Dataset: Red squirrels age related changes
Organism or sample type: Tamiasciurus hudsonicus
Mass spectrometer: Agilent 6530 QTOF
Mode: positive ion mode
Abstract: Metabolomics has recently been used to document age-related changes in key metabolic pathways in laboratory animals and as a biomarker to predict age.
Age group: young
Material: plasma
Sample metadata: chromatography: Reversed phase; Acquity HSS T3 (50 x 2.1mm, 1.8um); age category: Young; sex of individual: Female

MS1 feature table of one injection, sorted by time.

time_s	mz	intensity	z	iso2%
1001	223.166	8.8e3	-	-
1001	289.178	3.6e3	-	-
1003	323.184	4.7e3	1	-
1003	237.152	2.7e3	-	-
1004	227.165	1.0e4	1	-
1004	235.132	7.1e3	1	-
1004	213.149	4.0e3	-	-
1004	253.145	3.5e3	-	-
1004	237.149	2.7e3	-	-
1004	195.137	1.4e4	1	-
1004	167.075	2.9e3	-	-
1005	240.070	2.9e3	-	-
1005	271.088	4.1e3	1	-
1006	401.247	7.3e3	1	13
1007	194.118	1.6e4	-	-
1007	277.142	8.3e3	1	-
1007	255.161	5.4e3	1	-
1007	143.993	3.1e3	-	-
1008	251.165	4.8e3	1	-
1008	186.984	2.7e3	-	-
1008	273.147	6.7e3	1	-
1008	201.185	5.5e3	-	-
1009	107.029	3.5e3	-	-
1009	183.174	3.4e3	-	-
1010	197.095	7.7e3	1	-
1011	97.970	6.6e3	-	-
1013	271.133	1.4e4	1	-
1013	231.138	8.3e3	1	-
1013	279.160	3.9e3	1	-
1013	680.004	3.1e3	3	-
1013	279.157	4.0e3	1	-
1014	235.134	4.1e3	1	-
1014	257.116	4.4e3	-	-
1016	140.994	2.6e3	-	-
1017	201.185	5.4e3	1	-
1017	353.231	6.7e3	1	-
1019	221.150	2.6e3	-	-
1021	367.174	1.6e4	1	-
1021	362.219	4.8e3	1	-
1021	192.074	3.3e3	-	-
1021	327.182	2.8e3	1	-
1021	169.158	5.8e3	1	-
1022	143.994	3.3e3	-	-
1023	239.163	6.3e3	-	-
1023	313.181	4.7e3	1	-
1023	199.169	3.9e3	1	-
1024	359.219	3.0e3	1	-
1024	237.146	2.7e3	-	-
1025	140.990	2.6e3	-	-
1026	350.988	3.2e3	-	-
1026	267.158	4.7e3	1	-
1026	342.265	3.9e3	-	-
1026	348.991	2.7e3	1	-
1027	309.204	4.9e3	1	-
1027	235.135	2.5e3	-	-
1028	287.223	2.5e3	-	-
1029	383.169	7.4e3	1	-
1029	561.268	2.6e3	1	-
1030	257.172	4.0e3	-	-
1030	183.173	3.4e3	-	-
1030	223.167	1.1e4	-	-
1031	274.275	1.3e4	1	-
1031	201.185	4.9e3	1	-
1032	140.988	2.5e3	-	-
1032	275.128	4.2e3	-	-
1033	353.230	5.5e3	1	-
1033	221.121	3.2e3	-	-
1033	259.096	2.9e3	1	-
1034	361.190	2.8e3	-	-
1035	239.162	6.2e3	-	-
1035	325.198	4.7e3	1	-
1035	199.170	4.0e3	-	-
1035	249.186	2.5e3	-	-
1035	276.199	4.8e3	-	-
1037	443.234	2.6e3	1	-
1037	207.136	4.0e3	-	-
1037	185.153	3.7e3	-	-
1038	193.122	3.2e3	-	-
1039	140.994	3.1e3	-	-
1040	318.301	3.2e3	1	-
1041	371.184	3.2e3	1	-
1041	349.202	3.2e3	-	-
1043	335.188	3.7e3	-	-
1046	343.177	6.2e3	1	-
1046	359.221	3.5e3	1	-
1047	185.155	3.2e3	1	-
1048	301.208	4.2e3	-	-
1049	311.187	1.6e4	1	6
1049	223.167	1.5e4	1	-
1049	230.248	1.0e4	1	-
1049	201.185	5.3e3	1	8
1049	183.174	4.3e3	1	-
1049	134.566	2.8e3	-	-
1050	273.104	3.9e3	1	-
1052	279.056	6.0e3	-	-
1052	158.055	1.4e4	2	-
1052	149.060	1.1e4	1	-
1052	234.590	5.5e3	2	-
1052	217.086	5.0e3	1	-
1053	253.216	4.2e3	-	-
1053	137.542	3.3e3	-	-
1053	312.068	2.7e3	-	-
1053	193.123	3.2e3	-	-
1054	140.994	2.7e3	-	-
1055	383.174	2.8e3	-	-
1055	277.179	5.4e3	1	-
1055	249.151	4.0e3	-	-
1056	143.960	7.5e3	-	-
1056	290.270	1.5e4	1	-
1056	227.166	2.5e3	-	-
1057	274.275	4.4e3	1	-
1057	143.960	7.6e3	-	-
1058	390.286	9.2e3	-	-
1058	311.218	7.9e3	-	-
1058	271.228	5.5e3	-	-
1058	253.216	3.9e3	1	-
1059	421.150	3.0e3	1	-
1059	391.285	2.6e3	-	-
1059	299.236	3.1e3	-	-
1060	357.240	6.1e3	1	-
1060	373.205	2.8e3	-	-
1060	255.209	2.7e3	-	-
1060	334.296	4.2e3	1	-
1060	409.165	3.0e3	-	-
1061	303.158	3.8e3	1	-
1061	140.990	2.7e3	-	-
1062	129.981	3.0e3	-	-
1063	194.150	4.5e3	-	-
1063	172.170	1.7e4	1	-
1064	249.183	5.7e3	1	-
1065	541.227	8.8e3	1	9
1065	227.202	3.0e3	-	-
1066	168.983	3.0e3	-	-
1066	143.961	8.0e3	-	-
1068	273.147	1.0e4	1	-
1068	251.166	7.4e3	-	-
1068	233.154	5.0e3	-	-
1069	416.247	3.4e3	1	-
1069	140.989	2.6e3	-	-
1070	225.092	1.0e4	1	-
1070	295.191	7.9e3	-	-
1072	186.984	3.1e3	-	-
1072	421.274	2.5e3	1	-
1072	357.205	1.4e4	1	-
1072	335.222	4.1e3	1	-
1073	230.248	8.4e3	1	-
1075	743.312	6.5e3	1	10
1078	129.983	2.6e3	-	-
1079	291.158	1.6e4	1	-
1079	344.228	7.3e3	1	9
1079	143.032	2.6e3	-	-
1079	251.165	5.4e3	1	20
1079	269.176	5.4e3	-	-
1080	221.152	3.9e3	1	-
1081	529.314	1.0e4	1	8
1082	816.332	3.2e3	-	-
1082	435.289	3.0e3	-	-
1082	519.331	7.8e3	1	-
1082	409.259	5.4e3	1	-
1082	479.337	5.0e3	1	-
1082	820.582	4.1e3	2	-
1082	824.571	3.5e3	2	-
1082	820.331	2.9e3	2	-
1083	814.837	1.2e4	-	-
1085	209.154	2.8e3	-	-
1086	280.188	3.6e3	-	-
1087	231.136	6.7e3	1	-
1088	267.160	3.5e3	-	-
1089	111.117	2.7e3	-	-
1089	129.127	2.8e3	-	-
1090	309.205	7.3e3	1	-
1090	281.174	2.5e3	-	-
1090	140.991	3.0e3	-	-
1091	251.164	2.5e3	-	-
1091	96.962	3.9e3	-	-
1095	225.148	6.1e3	1	-
1095	297.187	5.1e3	-	-
1095	355.190	3.8e3	-	-
1096	359.219	4.5e3	-	-
1097	343.224	3.3e3	1	-
1097	319.227	3.2e3	1	-
1098	357.205	1.2e4	1	-
1098	289.214	3.4e3	1	-
1099	335.221	5.7e3	1	-
1099	315.124	1.5e4	1	6
1099	332.150	5.4e3	-	-
1099	197.553	3.9e3	2	-
1099	321.133	2.7e3	-	-
1100	143.959	8.3e3	-	-
1100	651.220	7.2e3	1	13
1100	289.142	6.6e3	1	-
1100	235.134	6.2e3	1	-
1101	199.169	4.8e3	-	-
1101	111.117	4.5e3	1	-
1101	140.991	2.8e3	-	-
1101	301.216	2.5e3	-	-
1102	207.138	3.2e3	-	-
1102	186.985	3.1e3	-	-
1103	497.349	3.4e3	-	-
1103	519.328	3.1e3	1	-
1103	519.332	2.8e3	1	-
1105	183.139	4.7e3	1	-
1105	273.148	2.6e3	-	-
1107	215.144	5.1e3	1	-
1108	283.201	2.5e3	-	-
1111	273.112	4.8e3	-	-
1111	560.263	1.0e4	1	14
1112	570.219	9.9e3	1	-
1112	469.186	5.1e3	1	-
1112	429.196	2.9e3	1	-
1112	277.143	1.6e4	1	-
1112	237.150	1.5e4	-	-
1112	516.296	1.3e4	1	12
1112	533.326	1.1e4	1	-
1112	569.213	6.9e3	-	-
1112	477.298	3.7e3	-	-
1112	572.231	3.5e3	1	-
1113	335.223	1.2e4	1	-
1113	317.211	8.2e3	1	-
1113	285.104	6.2e3	1	-
1113	201.164	4.2e3	-	-
1113	691.418	3.7e3	1	21
1113	585.233	2.5e3	1	-
1114	254.085	4.4e3	-	-
1114	482.280	4.2e3	-	-
1114	271.206	3.2e3	1	-
1114	295.110	4.3e3	-	-
1115	771.408	1.1e4	1	16
1115	404.302	7.3e3	1	-
1115	295.114	3.8e3	-	-
1115	517.302	3.0e3	-	-
1115	261.185	1.7e4	1	-
1115	419.209	8.9e3	1	-
1115	491.137	7.1e3	1	-
1115	401.197	7.1e3	1	-
1115	873.402	4.5e3	1	-
1115	990.453	4.3e3	1	24
1116	851.397	1.5e4	1	19
1116	716.419	7.7e3	1	19
1116	475.169	7.0e3	1	11
1116	521.172	6.1e3	1	-
1116	238.589	5.7e3	-	-
1116	227.084	4.6e3	2	-
1116	119.086	4.4e3	-	-
1116	490.133	2.7e3	-	-
1116	149.095	2.7e3	-	-
1116	453.170	3.8e3	-	-
1116	481.183	3.5e3	1	-
1116	358.296	3.5e3	1	-
1116	535.262	3.2e3	1	-
1117	446.254	6.3e3	1	-
1120	301.216	3.4e3	-	-
1121	199.169	4.8e3	1	-
1121	181.158	2.7e3	-	-
1121	239.163	4.1e3	1	-
1123	552.258	1.7e4	1	-
1123	530.276	5.6e3	-	-
1123	143.993	3.6e3	-	-
1123	343.225	7.6e3	1	-
1124	113.964	4.5e3	-	-
1126	477.300	1.1e4	1	-
1126	492.273	6.7e3	1	-
1126	469.283	6.4e3	-	-
1126	470.289	5.9e3	1	11
1126	479.328	2.5e3	-	-
1127	277.179	2.9e3	-	-
1127	140.993	2.8e3	-	-
1128	342.265	5.0e3	-	-
1128	418.263	3.0e3	-	-
1128	221.152	3.0e3	-	-
1129	291.161	2.6e3	-	-
1130	168.983	3.5e3	-	-
1131	296.220	3.4e3	-	-
1132	351.215	3.1e3	1	-
1132	477.300	1.1e4	1	13
1132	335.222	5.7e3	1	-
1133	357.204	9.6e3	1	-
1133	253.178	2.8e3	-	-
1134	198.186	4.9e3	-	-
1134	220.167	3.5e3	-	-
1139	355.245	2.8e3	1	-
1140	580.370	1.2e4	1	10
1141	95.086	3.1e3	-	-
1141	149.133	2.5e3	-	-
1142	223.206	1.6e4	1	-
1142	135.117	1.4e4	1	-
1142	153.127	1.3e4	1	8
1142	244.227	6.6e3	1	-
1142	144.586	5.1e3	-	-
1142	311.156	5.0e3	-	-
1142	121.098	4.2e3	-	-
1142	265.170	3.3e3	-	-
1142	109.101	2.7e3	-	-
1142	477.300	1.5e4	1	-
1145	519.330	1.2e4	1	9
1145	479.337	1.0e4	1	-
1145	319.197	4.9e3	-	-
1145	461.327	3.5e3	1	-
1145	517.245	3.0e3	1	-
1147	317.213	5.1e3	-	-
1147	265.178	4.5e3	1	-
1147	915.384	3.0e3	1	17
1148	328.232	3.1e3	-	-
1150	343.225	4.8e3	-	-
1150	143.993	3.9e3	-	-
1152	167.013	7.3e3	-	-
1152	713.299	4.4e3	1	12
1153	343.296	1.6e4	1	-
1154	357.206	8.4e3	1	-
1154	140.995	2.8e3	-	-
1155	347.185	3.0e3	-	-
1157	223.206	1.4e4	1	-
1157	143.961	9.7e3	-	-
1157	244.228	6.0e3	1	-
1157	311.157	4.6e3	-	-
1157	353.231	4.4e3	-	-
1157	121.097	3.5e3	1	-
1157	135.117	1.2e4	1	-
1157	153.127	9.9e3	1	-
1158	144.586	3.4e3	-	-
1158	395.206	2.5e3	1	-
1160	317.212	3.2e3	-	-
1161	158.998	1.3e4	-	-
1161	233.190	6.9e3	1	-
1162	299.163	1.3e4	1	-
1162	281.175	4.1e3	-	-
1163	221.120	3.8e3	1	-
1163	294.207	3.6e3	-	-
1165	126.978	9.8e3	-	-
1165	263.201	5.2e3	1	-
1166	137.060	1.3e4	1	-
1166	439.235	1.1e4	-	-
1166	456.260	9.2e3	1	-
1166	239.095	7.4e3	2	-
1166	523.186	4.1e3	1	-
1166	313.094	2.6e3	-	-
1166	439.232	1.2e4	-	-
1166	493.154	3.0e3	1	-
1167	400.307	3.4e3	1	-
1167	437.196	3.1e3	-	-
1168	273.183	4.0e3	-	-
1168	437.200	3.2e3	1	-
1168	363.250	3.0e3	1	-
1170	335.222	1.7e4	1	-
1170	357.205	8.5e3	1	-
1171	293.208	3.7e3	-	-
1171	309.206	1.6e4	1	6
1171	235.167	4.5e3	-	-
1171	139.967	3.1e3	-	-
1173	372.311	3.7e3	-	-
1175	512.336	1.1e4	1	7
1175	186.984	3.7e3	-	-
1175	123.004	3.2e3	-	-
1175	359.220	9.6e3	1	-
1176	338.266	3.0e3	-	-
1177	303.229	2.6e3	-	-
1178	343.226	7.9e3	1	12
1178	303.159	2.6e3	-	-
1180	129.981	3.2e3	-	-
1181	420.278	5.2e3	1	-
1181	273.186	2.9e3	-	-
1181	251.199	2.6e3	-	-
1181	565.305	8.1e3	1	10
1181	275.166	4.2e3	1	-
1181	983.678	4.2e3	1	28
1181	289.189	2.9e3	-	-
1181	409.201	2.7e3	1	-
1182	357.205	9.5e3	1	-
1182	317.212	6.1e3	-	-
1183	606.338	6.3e3	1	-
1184	293.209	4.0e3	1	-
1185	301.216	1.3e4	1	-
1185	285.223	4.9e3	1	-
1186	128.987	7.0e3	-	-
1186	277.182	5.6e3	1	-
1186	513.320	3.2e3	-	-
1186	333.206	2.9e3	-	-
1186	197.082	2.6e3	-	-
1187	399.199	3.9e3	-	-
1187	479.336	6.0e3	1	-
1187	359.212	4.4e3	-	-
1187	501.319	3.4e3	1	-
1188	267.193	1.1e4	1	-
1188	227.201	7.7e3	1	-
1188	209.190	2.6e3	-	-
1189	435.199	5.5e3	1	-
1189	249.182	2.7e3	-	-
1190	299.201	3.0e3	1	-
1190	325.202	3.3e3	-	-
1191	317.212	5.4e3	1	-
1191	221.154	4.9e3	1	-
1191	140.992	3.4e3	-	-
1191	199.169	2.5e3	-	-
1192	261.148	1.0e4	1	-
1192	239.166	5.3e3	1	-
1193	399.201	5.2e3	1	-
1193	606.343	5.1e3	1	-
1194	332.281	2.9e3	-	-
1194	143.961	9.4e3	-	-
1194	258.280	2.6e3	-	-
